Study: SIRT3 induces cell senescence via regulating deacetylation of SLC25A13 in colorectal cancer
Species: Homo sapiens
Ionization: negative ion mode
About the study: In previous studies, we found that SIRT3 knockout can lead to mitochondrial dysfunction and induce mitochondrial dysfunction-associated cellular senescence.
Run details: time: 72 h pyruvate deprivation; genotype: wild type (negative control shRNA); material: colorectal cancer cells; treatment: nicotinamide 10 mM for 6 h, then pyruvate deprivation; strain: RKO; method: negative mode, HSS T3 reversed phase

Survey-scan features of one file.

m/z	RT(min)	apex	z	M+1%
608.3155	10.76	1.9e6	-	-
248.0788	10.76	1.1e6	-	-
584.3547	10.76	3.2e5	-	-
579.3390	10.76	1.9e5	-	-
530.2999	10.78	1.5e6	1	30
445.1850	10.78	6.1e5	1	30
149.0586	10.78	2.9e5	-	-
487.1594	10.78	2.1e5	-	-
409.2341	10.78	1.8e5	-	-
1035.6592	10.80	1.0e6	1	61
601.3238	10.80	2.0e5	-	-
113.0589	10.80	1.7e5	-	-
612.2582	10.81	6.5e5	1	39
957.6277	10.81	4.3e5	1	54
181.0701	10.81	2.3e5	-	-
484.2746	10.81	1.7e5	-	-
482.3132	10.81	1.7e5	-	-
253.1432	10.83	9.7e5	-	-
96.8360	10.83	3.9e5	-	-
91.0282	10.83	2.8e5	-	-
556.2668	10.83	2.4e5	-	-
255.2316	10.83	1.8e5	-	-
145.0851	10.83	1.7e5	-	-
526.2554	10.84	3.0e5	-	-
82.0392	10.84	1.6e5	-	-
469.2551	10.86	4.1e5	-	-
554.3227	10.86	2.2e5	-	-
131.0694	10.86	1.7e5	-	-
105.0439	10.86	1.6e5	-	-
148.9371	10.86	1.6e5	-	-
885.5458	10.88	1.2e6	1	45
326.1862	10.88	9.6e5	-	-
510.2901	10.88	4.8e5	-	-
241.0708	10.88	4.1e5	2	34
569.2701	10.88	3.1e5	-	-
91.0279	10.88	2.3e5	-	-
429.0783	10.89	8.3e5	1	29
194.9226	10.89	4.4e5	-	-
173.9244	10.89	3.9e5	-	-
269.0807	10.89	1.9e5	-	-
883.5307	10.91	9.2e5	-	-
173.1165	10.91	5.9e5	-	-
558.2813	10.91	4.9e5	-	-
484.2657	10.91	3.4e5	-	-
200.1177	10.93	1.4e6	1	18
269.1383	10.93	1.3e6	1	17
324.1988	10.93	9.3e5	1	26
258.1521	10.93	5.6e5	-	-
760.5103	10.93	4.5e5	-	-
169.0852	10.93	2.9e5	-	-
284.1854	10.93	1.9e5	-	-
92.9271	10.94	1.9e5	-	-
812.5364	10.94	1.8e5	-	-
712.4894	10.94	1.6e5	-	-
192.9272	10.96	1.0e6	-	-
297.1181	10.96	1.0e6	-	-
481.0398	10.96	3.7e5	-	-
315.1798	10.96	2.5e5	-	-
439.1511	10.97	1.0e6	-	-
329.2320	10.97	6.5e5	-	-
251.1127	10.97	4.5e5	-	-
227.1274	10.97	3.7e5	-	-
441.1473	10.97	3.5e5	-	-
96.8366	10.97	2.5e5	-	-
585.3015	10.97	1.7e5	-	-
343.0708	10.99	1.3e6	1	26
786.5259	10.99	1.2e6	1	56
810.5258	10.99	7.6e5	-	-
267.1425	10.99	4.9e5	-	-
90.9316	10.99	4.7e5	-	-
612.3491	10.99	2.5e5	-	-
722.5087	10.99	2.3e5	-	-
333.1339	10.99	2.1e5	-	-
552.3288	10.99	1.9e5	-	-
229.1431	10.99	1.8e5	-	-
623.2572	10.99	1.8e5	-	-
595.2865	11.01	2.7e5	-	-
716.4116	11.01	2.4e5	-	-
690.2995	11.01	2.4e5	-	-
925.6009	11.01	2.3e5	-	-
397.2244	11.01	1.7e5	-	-
583.2850	11.01	1.6e5	-	-
522.2815	11.02	1.2e6	-	-
289.0680	11.02	1.0e6	-	-
600.3212	11.02	7.6e5	-	-
857.5145	11.02	5.2e5	1	62
598.3060	11.02	3.9e5	-	-
91.0282	11.02	2.7e5	-	-
290.1960	11.02	2.7e5	-	-
727.5446	11.02	1.7e5	-	-
89.5099	11.02	1.7e5	-	-
243.1588	11.04	1.1e6	-	-
447.0889	11.04	9.3e5	1	28
162.0178	11.04	4.4e5	-	-
507.2708	11.04	2.9e5	-	-
733.5472	11.04	2.2e5	-	-
742.4272	11.04	2.2e5	-	-
544.2650	11.04	1.6e5	-	-
530.2839	11.06	9.7e5	-	-
811.5291	11.06	3.8e5	-	-
